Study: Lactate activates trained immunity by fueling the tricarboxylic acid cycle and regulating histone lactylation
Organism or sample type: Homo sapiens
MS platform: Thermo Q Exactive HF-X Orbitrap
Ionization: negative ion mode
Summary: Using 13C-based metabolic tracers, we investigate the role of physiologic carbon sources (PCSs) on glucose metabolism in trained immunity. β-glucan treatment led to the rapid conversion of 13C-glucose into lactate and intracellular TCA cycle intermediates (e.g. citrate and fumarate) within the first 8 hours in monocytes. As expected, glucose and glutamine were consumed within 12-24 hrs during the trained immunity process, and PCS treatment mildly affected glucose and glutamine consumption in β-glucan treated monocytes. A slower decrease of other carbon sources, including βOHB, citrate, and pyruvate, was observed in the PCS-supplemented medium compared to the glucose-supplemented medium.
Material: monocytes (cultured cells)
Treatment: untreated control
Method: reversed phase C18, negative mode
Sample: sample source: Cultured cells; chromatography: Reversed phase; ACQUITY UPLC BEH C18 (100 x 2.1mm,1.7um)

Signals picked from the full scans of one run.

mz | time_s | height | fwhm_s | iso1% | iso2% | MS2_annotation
94.981 | 2 | 1.5e5 | 2 | - | - |
89.025 | 4 | 2.1e5 | 2 | - | - |
89.025 | 5 | 2.1e5 | 2 | - | - |
94.981 | 6 | 1.5e5 | 4 | - | - |
89.025 | 7 | 2.0e5 | 2 | - | - |
146.939 | 8 | 2.6e5 | 3 | - | - |
89.025 | 10 | 2.1e5 | 5 | - | - |
146.939 | 11 | 2.6e5 | 3 | - | - |
75.009 | 14 | 1.6e5 | 1 | - | - |
146.939 | 15 | 2.5e5 | 3 | - | - |
89.025 | 15 | 2.0e5 | 4 | - | - |
75.009 | 15 | 1.7e5 | 1 | - | - |
89.025 | 16 | 2.3e5 | 2 | - | - |
75.009 | 16 | 1.9e5 | 2 | - | - |
75.009 | 18 | 1.6e5 | 2 | - | - |
146.939 | 18 | 2.7e5 | 2 | - | - |
89.025 | 18 | 1.9e5 | 4 | - | - |
75.009 | 18 | 1.7e5 | 2 | - | - |
146.939 | 19 | 2.6e5 | 2 | - | - |
94.981 | 19 | 1.5e5 | 5 | - | - |
146.939 | 21 | 2.6e5 | 3 | - | - |
89.025 | 21 | 2.0e5 | 1 | - | - |
89.025 | 22 | 1.8e5 | 2 | - | - |
75.009 | 23 | 1.8e5 | 4 | - | - |
146.939 | 28 | 2.7e5 | 8 | - | - |
89.025 | 31 | 2.0e5 | 4 | - | - |
75.009 | 31 | 1.8e5 | 5 | - | - |
89.025 | 32 | 1.9e5 | 2 | - | - |
75.009 | 32 | 1.6e5 | 2 | - | - |
146.939 | 33 | 2.6e5 | 5 | - | - |
75.009 | 33 | 1.6e5 | 2 | - | - |
78.959 | 35 | 1.0e6 | 2 | - | - |
88.988 | 35 | 1.9e5 | 2 | - | - |
115.004 | 36 | 4.4e6 | 6 | 4 | 1 | C4H3O4-
89.024 | 36 | 3.3e5 | 7 | - | - |
88.040 | 36 | 2.0e5 | 5 | - | - |
96.970 | 37 | 6.7e7 | 4 | - | - |
133.015 | 37 | 4.3e7 | 6 | 4 | 1 | C4H5O5-
132.031 | 37 | 1.6e7 | 4 | 4 | - | C4H7NO4 [M-H]-
78.959 | 37 | 1.4e7 | 6 | - | - |
146.046 | 37 | 9.7e6 | 4 | 5 | - | C5H9NO4 [M-H]-
117.020 | 37 | 8.7e5 | 4 | - | - | C4H5O4-
140.012 | 37 | 8.7e5 | 5 | - | - |
98.974 | 37 | 5.1e5 | 5 | - | - |
135.030 | 37 | 4.0e5 | 5 | - | - |
102.056 | 37 | 2.6e5 | 5 | - | - |
110.986 | 37 | 1.8e5 | 4 | - | - |
79.957 | 37 | 1.8e5 | 4 | - | - |
122.976 | 37 | 1.8e5 | 6 | - | - |
124.008 | 39 | 1.3e8 | 4 | 2 | 1 |
89.025 | 39 | 1.1e8 | 6 | 3 | 1 |
112.986 | 39 | 4.6e6 | 5 | - | - |
78.959 | 39 | 4.0e6 | 4 | - | - |
88.041 | 39 | 1.8e6 | 4 | - | - |
104.036 | 39 | 1.6e6 | 4 | 2 | - |
125.007 | 39 | 9.5e5 | 4 | - | - |
131.047 | 39 | 7.7e5 | 4 | - | - |
94.925 | 39 | 6.2e5 | 4 | - | - |
125.005 | 39 | 5.2e5 | 5 | - | - |
87.009 | 39 | 3.1e5 | 4 | - | - |
108.902 | 39 | 3.0e5 | 4 | - | - |
73.030 | 39 | 2.2e5 | 4 | - | - |
75.009 | 39 | 1.9e5 | 9 | - | - |
145.062 | 40 | 1.7e7 | 5 | 5 | 1 | C5H9N2O3-
128.960 | 40 | 5.4e6 | 4 | - | - |
157.012 | 40 | 5.2e6 | 7 | 3 | - |
102.957 | 40 | 1.2e6 | 7 | - | - |
118.931 | 40 | 4.0e5 | 7 | - | - |
104.954 | 40 | 3.3e5 | 7 | - | - |
74.025 | 40 | 3.2e5 | 5 | - | - |
131.083 | 40 | 2.7e5 | 4 | - | - |
125.001 | 40 | 2.1e5 | 4 | - | - |
89.025 | 41 | 3.3e7 | 4 | 11 | 2 |
103.040 | 41 | 2.1e6 | 8 | 3 | 2 | C4H7O3-
128.036 | 41 | 1.7e6 | 6 | 5 | - | C5H6NO3-
71.014 | 41 | 6.8e5 | 9 | 3 | - |
101.025 | 41 | 3.2e5 | 10 | - | - |
156.028 | 41 | 2.2e5 | 7 | - | - |
144.067 | 41 | 2.0e5 | 4 | - | - |
131.035 | 41 | 1.5e5 | 7 | - | - |
89.025 | 43 | 2.3e7 | 4 | - | - |
112.986 | 43 | 1.7e7 | 7 | 2 | 1 |
116.072 | 43 | 1.5e6 | 6 | - | - |
154.063 | 43 | 1.0e6 | 7 | - | - | histidine, C6H9N3O2 [M-H]-
112.052 | 43 | 6.6e5 | 7 | 4 | - |
145.099 | 43 | 2.6e5 | 8 | 8 | - |
128.960 | 44 | 8.2e6 | 6 | 2 | 7 |
151.027 | 44 | 8.2e6 | 6 | - | - |
135.032 | 44 | 5.2e6 | 6 | 5 | - | C5H3N4O-
112.986 | 46 | 1.0e7 | 6 | 3 | - |
148.044 | 46 | 3.7e5 | 7 | 5 | 5 |
111.020 | 51 | 8.6e5 | 9 | 5 | - |
135.032 | 51 | 9.6e5 | 4 | - | - | C5H3N4O-
89.025 | 52 | 4.2e6 | 3 | 3 | - |
96.970 | 53 | 5.7e5 | 5 | - | - |
88.041 | 53 | 5.4e5 | 3 | - | - | C3H6NO2-
89.025 | 54 | 3.6e6 | 3 | 3 | - |
148.044 | 54 | 2.8e5 | 5 | - | - |
133.015 | 55 | 3.7e5 | 3 | 4 | 1 | C4H5O5-
112.052 | 55 | 1.9e5 | 6 | - | - |
75.009 | 56 | 1.5e5 | 8 | - | - |
124.008 | 57 | 8.2e5 | 10 | - | - |
133.015 | 57 | 4.0e5 | 8 | 4 | - | C4H5O5-
89.025 | 58 | 2.2e6 | 10 | - | - |
111.020 | 58 | 1.2e6 | 5 | 4 | - |
148.044 | 59 | 4.0e5 | 5 | 4 | - |
146.939 | 59 | 2.2e5 | 17 | 2 | - |
135.032 | 59 | 2.2e6 | 4 | - | - | C5H3N4O-
130.088 | 62 | 4.8e5 | 2 | - | - |
111.020 | 62 | 2.3e5 | 4 | - | - |
135.032 | 64 | 5.6e6 | 5 | 6 | - | C5H3N4O-
152.030 | 64 | 7.2e5 | 10 | 7 | - |
152.024 | 64 | 1.9e5 | 10 | 5 | - |
151.027 | 65 | 1.4e7 | 4 | 0 | - |
89.025 | 65 | 1.6e6 | 2 | 4 | - |
124.008 | 65 | 4.2e5 | 5 | - | - | Taurine, C2H7NO3S [M-H]-
89.025 | 66 | 1.7e6 | 2 | 3 | - |
135.032 | 66 | 3.2e6 | 2 | - | - | C5H3N4O-
89.025 | 67 | 1.6e6 | 2 | - | - |
130.088 | 67 | 9.4e5 | 6 | - | - |
133.107 | 67 | 3.3e5 | 1 | - | - |
89.025 | 68 | 1.4e6 | 2 | - | - |
151.027 | 68 | 1.1e7 | 5 | - | - |
89.025 | 69 | 1.6e6 | 2 | - | - |
146.939 | 69 | 2.1e5 | 8 | - | - |
130.088 | 69 | 2.2e6 | 10 | - | - |
89.025 | 71 | 1.5e6 | 4 | 3 | - |
133.107 | 73 | 5.1e5 | 3 | - | - |
146.939 | 73 | 2.4e5 | 4 | - | - |
96.970 | 74 | 1.8e5 | 9 | - | - |
133.107 | 78 | 5.3e5 | 6 | - | - |
146.939 | 78 | 2.4e5 | 3 | - | - |
130.088 | 79 | 1.3e6 | 5 | - | - |
89.025 | 80 | 1.2e6 | 2 | - | - |
89.025 | 81 | 1.2e6 | 2 | 3 | - |
146.939 | 81 | 2.6e5 | 4 | - | - |
75.009 | 81 | 1.6e5 | 4 | - | - |
89.025 | 82 | 1.0e6 | 3 | 4 | - |
89.025 | 85 | 1.1e6 | 3 | 3 | - |
146.939 | 85 | 2.8e5 | 10 | 2 | - |
75.009 | 85 | 1.6e5 | 3 | - | - |
89.025 | 87 | 1.1e6 | 2 | 3 | - |
75.009 | 87 | 1.6e5 | 2 | - | - |
89.025 | 88 | 9.5e5 | 2 | - | - |
130.088 | 88 | 1.8e5 | 3 | - | - |
75.009 | 88 | 1.6e5 | 2 | - | - |
89.025 | 88 | 9.6e5 | 2 | - | - |
89.025 | 89 | 9.0e5 | 1 | - | - |
75.009 | 89 | 1.6e5 | 2 | - | - |
89.025 | 90 | 9.7e5 | 3 | - | - |
89.025 | 93 | 1.2e6 | 2 | 3 | - |
130.088 | 93 | 1.7e5 | 15 | - | - |
75.009 | 93 | 1.7e5 | 3 | - | - |
75.009 | 95 | 1.8e5 | 3 | - | - |
134.048 | 96 | 2.0e5 | 5 | - | - | C5H4N5-
89.025 | 97 | 9.6e5 | 2 | 3 | - |
75.009 | 97 | 1.9e5 | 5 | - | - |
89.025 | 99 | 9.9e5 | 1 | 3 | - |
134.048 | 99 | 2.6e5 | 14 | - | - | C5H4N5-
75.009 | 100 | 1.6e5 | 3 | - | - |
75.009 | 105 | 1.8e5 | 2 | - | - |
89.025 | 105 | 9.0e5 | 4 | 3 | - |
146.939 | 105 | 2.4e5 | 5 | - | - |
89.025 | 108 | 8.8e5 | 4 | 3 | - |
146.939 | 109 | 2.3e5 | 3 | - | - |
89.025 | 110 | 8.5e5 | 2 | - | - |
134.048 | 110 | 2.1e5 | 3 | - | - | C5H4N5-
89.025 | 113 | 7.0e5 | 1 | - | - |
75.009 | 113 | 1.6e5 | 1 | - | - |
89.025 | 114 | 8.2e5 | 4 | - | - |
118.904 | 115 | 3.3e5 | 1 | - | - |
120.902 | 116 | 3.6e5 | 1 | - | - |
146.939 | 116 | 2.3e5 | 6 | - | - |
75.009 | 116 | 1.7e5 | 4 | - | - |
134.048 | 116 | 3.7e5 | 2 | - | - | C5H4N5-
135.032 | 116 | 4.4e5 | 2 | - | - | C5H3N4O-
116.908 | 117 | 1.8e6 | 5 | 1 | 98 |
120.902 | 118 | 5.5e5 | 2 | - | - |
89.025 | 119 | 7.2e5 | 2 | - | - |
120.902 | 119 | 5.9e5 | 5 | 1 | 11 |
135.032 | 120 | 6.3e5 | 4 | 5 | - | C5H3N4O-
134.048 | 120 | 4.8e5 | 6 | - | - | C5H5N5 [M-H]-
118.904 | 121 | 1.7e6 | 7 | - | - |
134.048 | 122 | 4.8e5 | 5 | 5 | - | C5H5N5 [M-H]-
135.032 | 123 | 6.4e5 | 4 | - | - | C5H3N4O-
146.939 | 123 | 2.3e5 | 7 | - | - |
120.902 | 123 | 5.1e5 | 4 | - | - |
89.025 | 124 | 7.2e5 | 4 | - | - |
89.025 | 126 | 6.8e5 | 2 | - | - |
146.939 | 126 | 2.2e5 | 2 | - | - |
89.025 | 127 | 6.6e5 | 1 | - | - |
116.908 | 127 | 6.1e5 | 3 | - | - |
134.048 | 127 | 1.8e5 | 2 | - | - | C5H4N5-
89.025 | 128 | 6.7e5 | 2 | - | - |
89.025 | 129 | 6.8e5 | 2 | - | - |
89.025 | 130 | 7.2e5 | 1 | - | - |
89.025 | 131 | 6.8e5 | 2 | - | - |
146.939 | 131 | 2.3e5 | 5 | - | - |
116.907 | 131 | 1.7e5 | 2 | - | - |
89.025 | 131 | 7.1e5 | 2 | - | - |
